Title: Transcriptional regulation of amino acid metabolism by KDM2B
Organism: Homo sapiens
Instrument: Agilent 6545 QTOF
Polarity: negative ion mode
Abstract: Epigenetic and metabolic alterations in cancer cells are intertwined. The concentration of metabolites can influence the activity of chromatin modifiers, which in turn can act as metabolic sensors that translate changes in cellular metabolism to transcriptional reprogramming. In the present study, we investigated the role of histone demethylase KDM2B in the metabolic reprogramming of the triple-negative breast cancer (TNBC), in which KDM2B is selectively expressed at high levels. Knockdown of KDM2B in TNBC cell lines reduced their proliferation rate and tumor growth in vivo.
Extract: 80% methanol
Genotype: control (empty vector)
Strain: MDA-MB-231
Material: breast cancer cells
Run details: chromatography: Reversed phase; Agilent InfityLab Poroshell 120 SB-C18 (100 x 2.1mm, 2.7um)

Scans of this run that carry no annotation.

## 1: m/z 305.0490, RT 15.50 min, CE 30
strong (>30%): 174.0241 262.1833 287.0390 175.0192 288.0329 173.0269
medium (5-30%): 262.0383 130.0166 131.0123 286.0407 261.0434 244.0280 243.0317 244.9831 145.0285 129.0199 264.9884 220.9831

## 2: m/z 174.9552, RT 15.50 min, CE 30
strong (>30%): 146.9593
medium (5-30%): 174.9557 160.9759 69.9398 118.9650 154.9916

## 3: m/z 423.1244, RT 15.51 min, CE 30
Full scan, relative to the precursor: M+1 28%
strong (>30%): 423.1279
weak (<5%): 278.9887 298.9919 402.9822 318.9988 382.9807

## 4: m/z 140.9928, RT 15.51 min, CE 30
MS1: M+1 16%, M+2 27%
strong (>30%): 69.7849 93.2009 106.3920 53.4131 62.7430

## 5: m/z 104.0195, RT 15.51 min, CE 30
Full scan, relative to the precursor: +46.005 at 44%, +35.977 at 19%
strong (>30%): 72.1386 97.7172 65.6467 74.6875

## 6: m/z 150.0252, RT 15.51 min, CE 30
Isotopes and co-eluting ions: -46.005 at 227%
strong (>30%): 105.0160 104.0195 131.0121 130.0153

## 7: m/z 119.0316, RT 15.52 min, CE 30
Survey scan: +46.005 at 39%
strong (>30%): 112.0228 69.5444 56.1243 84.5424 72.9296 53.4709 94.4926

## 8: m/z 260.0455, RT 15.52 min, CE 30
strong (>30%): 130.0167 129.0199
medium (5-30%): 131.0123 217.0330 243.0310 218.0312 216.0385 260.0468 242.0350 128.0234

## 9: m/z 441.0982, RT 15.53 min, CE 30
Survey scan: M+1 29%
strong (>30%): 397.1074 441.1000
medium (5-30%): 398.1076 316.9819

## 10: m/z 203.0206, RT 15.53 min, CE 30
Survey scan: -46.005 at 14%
strong (>30%): 158.0109 157.0152
medium (5-30%): 130.0167 129.0198

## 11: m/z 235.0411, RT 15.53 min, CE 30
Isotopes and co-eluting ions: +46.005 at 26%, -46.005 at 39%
strong (>30%): 102.9998 189.0363 218.0315 217.0336 188.0402
medium (5-30%): 235.0434 102.0037 214.9945 103.9191 174.0222 194.9863 105.0159 131.0124 159.0066 175.0194 151.0000 170.9858 104.0196

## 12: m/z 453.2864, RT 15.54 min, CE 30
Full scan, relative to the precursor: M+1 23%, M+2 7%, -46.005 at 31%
strong (>30%): 407.2818
medium (5-30%): 289.0889 365.1188 408.2800 197.0605
weak (<5%): 363.1028

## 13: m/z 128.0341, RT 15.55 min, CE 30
strong (>30%): 128.0345 70.3517 97.7172
medium (5-30%): 56.3038 53.9097 82.8646 50.5947

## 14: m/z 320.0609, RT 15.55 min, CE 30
strong (>30%): 175.0194 174.0220 302.0505 189.0364 188.0396 288.0338 301.0525
medium (5-30%): 131.0124 303.0482 130.0153 214.9943 173.0271 278.9843 276.0551 298.9919 258.0416 187.0432 234.1845

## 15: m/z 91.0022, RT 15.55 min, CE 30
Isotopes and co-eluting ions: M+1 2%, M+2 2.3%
strong (>30%): 67.7942 84.2989 80.1119 72.5835

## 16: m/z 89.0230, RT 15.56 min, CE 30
strong (>30%): 89.0225
medium (5-30%): 70.8367 52.0929 69.1882 74.1813

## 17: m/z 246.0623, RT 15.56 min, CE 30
strong (>30%): 246.0633 201.0219
medium (5-30%): 173.0270 217.0333 180.9879 218.0311 200.0249 204.9882 219.0270 226.9919 176.9972 216.0357 224.9972 172.0297 115.0191 101.0210 178.9905
weak (<5%): 130.9924

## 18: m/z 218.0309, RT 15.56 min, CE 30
strong (>30%): 218.0311
medium (5-30%): 173.0226 172.0276 87.0052
weak (<5%): 144.0314 145.0284 86.0086 200.0196 201.0160 171.0303 71.0941 199.0224

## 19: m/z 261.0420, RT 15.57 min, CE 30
strong (>30%): 130.0167 131.0123
medium (5-30%): 129.0199 218.0309 217.0329 243.0307 261.0435 244.0292

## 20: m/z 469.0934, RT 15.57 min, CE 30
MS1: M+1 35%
strong (>30%): 381.1111 469.0956 425.1006
medium (5-30%): 382.1155 426.1074

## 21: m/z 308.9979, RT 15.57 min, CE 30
strong (>30%): 5050.2026 3351.0078 5071.7168 1695.5762 717.8763 465.6457 409.0424 1695.4437

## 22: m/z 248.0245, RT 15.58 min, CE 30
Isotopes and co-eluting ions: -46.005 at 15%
strong (>30%): 202.0198 174.0242 203.0149 175.0193 218.0308
medium (5-30%): 219.0260 201.0216 102.9999 173.0267 220.0294 217.0335 131.0124 184.0017 221.0267 228.9902 130.0153 226.9951 112.9837

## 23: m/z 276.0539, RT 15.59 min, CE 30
strong (>30%): 131.0123 130.0153 145.0284 144.0314
medium (5-30%): 232.0474 233.0428 276.0547 258.0456 234.1879 231.0514 129.0200
weak (<5%): 192.9899 244.0290

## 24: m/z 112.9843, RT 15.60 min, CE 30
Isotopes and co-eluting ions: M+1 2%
strong (>30%): 68.9943
medium (5-30%): 112.9838

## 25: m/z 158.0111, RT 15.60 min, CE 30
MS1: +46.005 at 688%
strong (>30%): 130.0153 131.0123
medium (5-30%): 158.0107 114.9876 129.0198 102.9869
weak (<5%): 92.9947

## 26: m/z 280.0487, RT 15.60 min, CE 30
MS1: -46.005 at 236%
strong (>30%): 218.0314 131.0123 149.0222 130.0151 219.0265 148.0263
medium (5-30%): 233.0432 260.9958 217.0330 240.9883 238.9924 262.0388 197.0007 69.9527

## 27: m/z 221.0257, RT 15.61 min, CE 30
strong (>30%): 175.0190 174.0238
medium (5-30%): 89.0034 131.0119 176.0179 145.0285 103.9191
weak (<5%): 130.0153 154.9916 113.0008

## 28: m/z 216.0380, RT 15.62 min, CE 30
strong (>30%): 216.0386
medium (5-30%): 171.0304 86.0086 199.0229
weak (<5%): 143.0349 87.0052 198.0275 152.9960 85.0125 133.0091 197.0033 130.0153 114.0864 170.0334 60.0705 135.0043

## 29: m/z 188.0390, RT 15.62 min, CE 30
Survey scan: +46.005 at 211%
strong (>30%): 100.9517 144.9424 58.9931
medium (5-30%): 57.9968 141.8674 169.0076 130.0153 149.0014 99.9244 72.9757 166.9918 115.9194

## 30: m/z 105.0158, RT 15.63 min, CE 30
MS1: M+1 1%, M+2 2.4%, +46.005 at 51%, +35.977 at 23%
strong (>30%): 70.4257 97.7208
medium (5-30%): 70.0138 64.0607 84.7034 57.1749 89.9200

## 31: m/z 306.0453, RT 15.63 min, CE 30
strong (>30%): 175.0194 174.0222 288.0339
medium (5-30%): 287.0397 234.1842 289.0334 131.0123 262.0390 130.0154 173.0275 244.0256 266.9874 263.0349 235.1905 261.0398
weak (<5%): 218.0311 243.0309

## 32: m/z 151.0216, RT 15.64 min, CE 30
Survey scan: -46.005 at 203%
strong (>30%): 105.0158
medium (5-30%): 131.0125 104.0194 130.0167

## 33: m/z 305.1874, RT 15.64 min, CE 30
strong (>30%): 174.0243 234.1845 175.0194 287.0396 288.0339
medium (5-30%): 173.0269 262.0392 131.0121 130.0153 244.0251 235.1903 243.0314 261.0427 264.9907 220.9831 145.0285 244.9831
weak (<5%): 218.0311

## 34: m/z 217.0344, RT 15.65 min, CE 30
strong (>30%): 217.0330
medium (5-30%): 172.0275 86.0086 171.0305 87.0051
weak (<5%): 144.0315 200.0197 199.0224 143.0349

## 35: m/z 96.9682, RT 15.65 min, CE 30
strong (>30%): 78.9574
weak (<5%): 79.9557

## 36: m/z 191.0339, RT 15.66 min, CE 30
strong (>30%): 102.9473 146.9373
medium (5-30%): 58.9932 87.9239 103.9190
weak (<5%): 130.0168 170.9857

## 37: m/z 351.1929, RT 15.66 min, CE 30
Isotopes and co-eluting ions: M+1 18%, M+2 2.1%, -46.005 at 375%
strong (>30%): 234.1876 219.0264
medium (5-30%): 246.9995 226.9952 315.0320 305.1868 290.9869 289.0288 330.9829 333.0429 214.9913 70.8853 218.0311 236.9520 158.1014

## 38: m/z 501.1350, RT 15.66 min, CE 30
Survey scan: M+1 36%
strong (>30%): 501.1401
weak (<5%): 481.0074 337.0096 317.0033 440.9857 356.9796 463.8117 476.0726 72.9355

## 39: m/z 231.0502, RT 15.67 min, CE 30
strong (>30%): 231.0516
medium (5-30%): 87.0051 86.0085
weak (<5%): 115.9197 100.0245 210.9993 101.0210 144.9226 187.9417 190.9916 214.0347 200.0195 116.9274 199.0224 102.0037 182.9856 175.9388 218.9225

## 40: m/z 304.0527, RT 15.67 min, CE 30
strong (>30%): 234.1879
medium (5-30%): 174.0222 173.0270 287.0394 286.0414

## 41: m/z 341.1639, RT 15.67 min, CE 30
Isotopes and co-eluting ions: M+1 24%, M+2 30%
strong (>30%): 234.1845 236.9971
medium (5-30%): 305.1875 216.9910 254.9866 300.9928 235.1905 257.0029 260.1659 87.0191 232.9859
weak (<5%): 162.0389 123.9951 306.1905 232.1314 194.1317 177.9390

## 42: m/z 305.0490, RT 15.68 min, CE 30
strong (>30%): 234.1879
medium (5-30%): 174.0244 235.1905 287.0391 175.0193 288.0338 173.0272

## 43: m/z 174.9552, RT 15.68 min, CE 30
strong (>30%): 146.9594
medium (5-30%): 174.9554 160.9754 118.9648
weak (<5%): 154.9916

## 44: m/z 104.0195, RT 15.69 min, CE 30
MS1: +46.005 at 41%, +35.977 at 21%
strong (>30%): 71.6581 97.7172 59.3658 93.8840

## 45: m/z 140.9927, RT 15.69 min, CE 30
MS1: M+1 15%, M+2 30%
strong (>30%): 83.6798 120.1552

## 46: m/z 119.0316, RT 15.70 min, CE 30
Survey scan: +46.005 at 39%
strong (>30%): 74.6012 96.1512 66.5273 80.8405 50.0294 99.5342

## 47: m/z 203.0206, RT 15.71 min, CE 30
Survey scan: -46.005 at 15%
strong (>30%): 158.0109 157.0152
medium (5-30%): 130.0153 129.0198

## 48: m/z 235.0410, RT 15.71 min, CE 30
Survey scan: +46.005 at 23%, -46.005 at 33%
strong (>30%): 102.9999 218.0309 189.0363 217.0331 188.0391
medium (5-30%): 214.9940 102.0036 159.0065 174.0244 194.9863 103.9191 170.9858 89.0034 105.0159 131.0109
weak (<5%): 216.0356 87.9238 173.0271

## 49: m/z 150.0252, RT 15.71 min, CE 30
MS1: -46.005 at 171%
strong (>30%): 105.0160 104.0196 131.0122
medium (5-30%): 130.0164

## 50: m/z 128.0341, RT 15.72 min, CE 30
strong (>30%): 128.0346
medium (5-30%): 70.9306 96.9358 69.8878

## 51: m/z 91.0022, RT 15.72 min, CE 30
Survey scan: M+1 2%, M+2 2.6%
strong (>30%): 70.3489 52.7840
medium (5-30%): 59.3216

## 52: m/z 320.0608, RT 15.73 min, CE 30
strong (>30%): 175.0191 174.0240 302.0505 189.0365 188.0393 131.0124 288.0339 303.0489 301.0522 276.0551
medium (5-30%): 130.0153 145.0285 214.9943 258.0416 173.0271 289.0335 254.9866 298.9968

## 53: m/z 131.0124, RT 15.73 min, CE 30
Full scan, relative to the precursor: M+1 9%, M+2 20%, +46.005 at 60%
strong (>30%): 70.6240 97.7199 131.0124
medium (5-30%): 52.0458 93.2095 70.7531 62.5548 112.7710 57.1462 112.2560 78.9654 105.6485

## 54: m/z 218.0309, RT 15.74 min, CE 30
strong (>30%): 218.0311
medium (5-30%): 172.0275 173.0225 87.0051
weak (<5%): 145.0284 144.0315 86.0084 200.0187 201.0160 143.0349 171.0303

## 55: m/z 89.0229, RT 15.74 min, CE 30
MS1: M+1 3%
strong (>30%): 89.0227
medium (5-30%): 70.8372 53.7520 64.0203

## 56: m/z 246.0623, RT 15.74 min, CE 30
strong (>30%): 246.0632
medium (5-30%): 201.0220 173.0271 218.0310 217.0335 204.9889 219.0270 180.9877 101.0210 226.9952 200.0222 176.9972 206.9847 87.0052 216.0387
weak (<5%): 224.9972 86.0085 172.0318

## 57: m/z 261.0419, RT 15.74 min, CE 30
strong (>30%): 130.0167 131.0123
medium (5-30%): 218.0309 129.0199 217.0328 261.0435 243.0305 244.0290

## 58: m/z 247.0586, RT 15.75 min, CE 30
strong (>30%): 202.0197 247.0578 174.0241 201.0213 173.0267 218.0309
medium (5-30%): 217.0355 219.0257 220.0295 226.9946 176.9972 206.9875 102.0037 101.0210 130.0167 87.0052 102.9998 131.0124

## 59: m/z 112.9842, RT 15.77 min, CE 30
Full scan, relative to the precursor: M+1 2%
strong (>30%): 68.9943
weak (<5%): 112.9849

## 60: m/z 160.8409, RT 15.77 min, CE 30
strong (>30%): 160.8404
medium (5-30%): 116.9273 132.9798 99.0435
weak (<5%): 105.0159 131.9835 131.0124 146.9610 142.9230 115.0191 57.0333 101.0229 87.0052 59.0121

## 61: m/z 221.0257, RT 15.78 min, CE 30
strong (>30%): 175.0190 174.0239
medium (5-30%): 221.0267 145.0284 89.0036 131.0122 176.0185 103.9191 154.9916 185.8743 203.0150 130.0167
weak (<5%): 144.0314 92.9939

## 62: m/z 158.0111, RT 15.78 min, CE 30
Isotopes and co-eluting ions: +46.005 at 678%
strong (>30%): 130.0166 131.0123
medium (5-30%): 158.0106 114.9873 129.0194 102.9879

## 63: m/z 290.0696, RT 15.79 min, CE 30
strong (>30%): 145.0284 144.0315 131.0122 130.0164
medium (5-30%): 246.0627 186.9969 244.0253 143.0349 258.0455 247.0584 159.0446 207.0045 245.0668 129.0199 228.9869 158.0467 290.0710 141.1266

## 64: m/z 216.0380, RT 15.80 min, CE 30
strong (>30%): 216.0386
medium (5-30%): 171.0305 86.0084 199.0230
weak (<5%): 87.0052 143.0349 85.0125 152.9960 70.9885 170.0334 198.0275 194.9863 197.0033 133.0091 111.0075 113.0031 174.9996 130.0153

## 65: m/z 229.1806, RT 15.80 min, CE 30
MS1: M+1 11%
strong (>30%): 59.0126
medium (5-30%): 229.1805 185.8743 208.9847 99.9244 92.9947

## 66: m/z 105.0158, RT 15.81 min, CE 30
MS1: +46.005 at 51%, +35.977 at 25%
strong (>30%): 97.7181 70.4268 96.2353 52.8802 79.3629 95.7278
medium (5-30%): 90.8360

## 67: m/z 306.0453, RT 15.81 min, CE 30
strong (>30%): 175.0193 174.0243 288.0336 234.1847
medium (5-30%): 287.0390 131.0121 289.0325 262.0388 173.0270 130.0153 244.0252 263.0349 235.1891 261.0389 266.9858 245.0231
weak (<5%): 145.0285

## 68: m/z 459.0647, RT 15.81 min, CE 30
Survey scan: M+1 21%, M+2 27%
strong (>30%): 459.0642 415.0710
medium (5-30%): 416.0752
weak (<5%): 378.9955

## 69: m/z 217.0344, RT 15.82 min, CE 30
strong (>30%): 217.0330
medium (5-30%): 172.0275 86.0085 87.0052 171.0304
weak (<5%): 144.0316 200.0192 199.0224 143.0349 197.0033 133.0091

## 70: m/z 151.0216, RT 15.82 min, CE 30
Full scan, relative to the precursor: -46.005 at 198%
strong (>30%): 105.0159
medium (5-30%): 131.0123 104.0196 130.0167
weak (<5%): 151.0193

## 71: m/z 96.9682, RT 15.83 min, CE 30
strong (>30%): 78.9575

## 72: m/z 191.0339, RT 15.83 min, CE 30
strong (>30%): 102.9473 146.9373
medium (5-30%): 58.9932 87.9238 103.9190
weak (<5%): 130.0168

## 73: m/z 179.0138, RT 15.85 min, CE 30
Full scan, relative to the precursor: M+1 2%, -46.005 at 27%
strong (>30%): 133.0076 132.0122
medium (5-30%): 179.0132 92.9947 102.9998 150.9525 158.9875 90.9231
weak (<5%): 131.0977

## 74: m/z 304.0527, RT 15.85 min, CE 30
strong (>30%): 174.0243 173.0271 287.0395 286.0413 234.1875
medium (5-30%): 130.0163 261.0410 145.0282 175.0194 172.0297 244.9831 264.9884 260.0465 243.0309 154.9916 216.9905 144.0314 131.0124
